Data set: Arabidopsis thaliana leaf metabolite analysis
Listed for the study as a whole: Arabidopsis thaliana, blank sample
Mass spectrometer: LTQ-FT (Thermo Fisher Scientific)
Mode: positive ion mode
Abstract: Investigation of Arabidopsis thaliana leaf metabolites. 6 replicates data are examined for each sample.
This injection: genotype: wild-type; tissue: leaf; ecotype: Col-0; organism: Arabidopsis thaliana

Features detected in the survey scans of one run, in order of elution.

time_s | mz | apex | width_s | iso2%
328 | 236.184 | 1.4e4 | 3 | -
330 | 811.418 | 1.7e4 | 10 | -
330 | 279.048 | 1.2e4 | 7 | -
330 | 235.178 | 9.5e3 | 15 | -
331 | 490.176 | 3.8e4 | 9 | -
331 | 408.090 | 1.1e4 | 8 | -
332 | 396.259 | 2.1e4 | 8 | -
332 | 380.032 | 1.5e4 | 18 | -
332 | 504.156 | 1.4e4 | 6 | -
332 | 1103.701 | 1.0e4 | 10 | -
333 | 394.111 | 2.3e4 | 10 | -
333 | 810.388 | 4.5e3 | 5 | -
333 | 310.000 | 7.5e3 | 8 | -
336 | 249.206 | 3.1e4 | 17 | -
338 | 325.113 | 2.2e4 | 6 | -
339 | 311.001 | 5.8e3 | 6 | -
339 | 462.181 | 5.3e3 | 5 | -
342 | 1236.766 | 2.4e4 | 5 | -
344 | 353.084 | 9.3e3 | 8 | -
345 | 207.159 | 5.4e3 | 6 | -
346 | 440.097 | 6.4e3 | 21 | -
350 | 607.264 | 8.1e3 | 8 | -
350 | 747.332 | 8.1e3 | 6 | -
351 | 249.206 | 3.4e4 | 18 | -
351 | 293.063 | 2.7e4 | 6 | -
351 | 272.134 | 1.1e4 | 4 | -
351 | 810.437 | 3.8e3 | 7 | -
351 | 531.189 | 8.4e3 | 4 | -
352 | 746.328 | 2.0e4 | 7 | -
352 | 272.134 | 1.2e4 | 5 | -
352 | 607.264 | 8.0e3 | 7 | -
352 | 1126.689 | 5.8e3 | 10 | -
353 | 370.171 | 7.3e3 | 4 | -
355 | 236.184 | 1.2e4 | 10 | -
356 | 249.206 | 2.9e4 | 11 | -
358 | 953.426 | 1.2e4 | 16 | -
359 | 458.187 | 1.8e4 | 6 | -
360 | 527.158 | 2.2e4 | 6 | -
360 | 1046.329 | 1.1e4 | 6 | -
361 | 704.213 | 2.1e4 | 5 | -
